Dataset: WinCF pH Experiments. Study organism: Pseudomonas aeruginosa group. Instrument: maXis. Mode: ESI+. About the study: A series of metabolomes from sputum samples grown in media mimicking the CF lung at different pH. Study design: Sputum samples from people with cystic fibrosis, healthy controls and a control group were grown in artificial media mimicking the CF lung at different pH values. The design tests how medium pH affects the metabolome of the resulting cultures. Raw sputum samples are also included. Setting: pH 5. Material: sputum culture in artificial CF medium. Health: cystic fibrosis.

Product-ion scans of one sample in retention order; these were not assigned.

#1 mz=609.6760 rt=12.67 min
major [> 20 %]: 282.3163 283.3174 311.2909 313.2771 339.2880
moderate [5–20 %]: 149.8897 212.2358 240.2709 245.0611 283.3510 284.2917 313.3298 329.7098 366.4258 478.5212 492.5494 495.5815 520.5857 520.6758 523.6236 552.5968 607.5267

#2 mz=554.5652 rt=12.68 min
major [> 20 %]: 135.1180 254.2861 282.3148 286.3149 492.5375 494.5554 495.5610 534.5626 551.6274 552.6260 554.5656
moderate [5–20 %]: 98.9820 99.0868 118.0873 151.1453 173.1556 226.2514 252.9734 270.2946 338.3249 511.5642 535.5637

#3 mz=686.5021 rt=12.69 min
major [> 20 %]: 617.5149 618.5173
moderate [5–20 %]: 116.0764 124.0876 177.1040 177.1304 193.1352 196.1385 279.2633 300.3000 313.2832 327.2366 340.2965 360.0328 404.4376 429.2476 494.5567 612.5406 619.5164 667.6306 684.5717 684.7131

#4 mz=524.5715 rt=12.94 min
major [> 20 %]: 254.2809 268.3020 282.3119 492.5425 522.5842 524.5728
moderate [5–20 %]: 142.1613 193.8722 199.1330 240.2639 255.2785 271.2675 272.2801 283.3093 293.0160 313.3295 436.4891 464.5158 482.5178 507.0706 507.5618 521.5762

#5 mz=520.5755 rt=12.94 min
major [> 20 %]: 518.5632 520.5743
moderate [5–20 %]: 138.1024 147.1578 216.9708 240.2602 254.2831 259.1231 264.2804 265.2738 266.2752 268.2944 282.3076 352.3923 378.9383 402.2194 464.5128 471.3116 492.5163 517.1918 517.4088 518.6048

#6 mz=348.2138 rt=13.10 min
major [> 20 %]: 148.0860 230.1390 231.1413
moderate [5–20 %]: 146.1382 165.1143 166.0963 206.1401 248.1525 278.1716
minor [≤ 5 %]: 97.0692 112.0494 149.0871 191.0882 207.0113 213.0898 231.0486 232.1134 236.1067 246.1906 249.1508 274.1252 279.1737

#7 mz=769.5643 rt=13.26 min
major [> 20 %]: 184.0722 599.5334 627.5308 628.5334
moderate [5–20 %]: 134.1077 143.0855 162.9592 164.0039 186.0709 195.0013 204.0830 212.1446 241.1973 383.8861 467.3696 586.5428 587.5142 589.3947 614.4502 627.1984 628.6260 711.4993

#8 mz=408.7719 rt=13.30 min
major [> 20 %]: 163.0155 184.0718 250.9344 311.1886 313.1967 317.1949 331.2147 332.2715 343.2069 355.1902 361.2050
moderate [5–20 %]: 249.9000 296.9848 297.1972 298.3188 328.7482 333.2271 350.2296 353.1959 378.2017 387.1762 395.2938

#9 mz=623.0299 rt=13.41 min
major [> 20 %]: 141.1048 203.0720 274.9452 311.9398 323.0680 324.0191 346.0945 362.9164 376.3296 410.9153 444.8511 444.9643 455.9904 470.8186 480.0547 482.7805 532.8077 540.0010 561.8089 564.7716 612.0438 623.0341
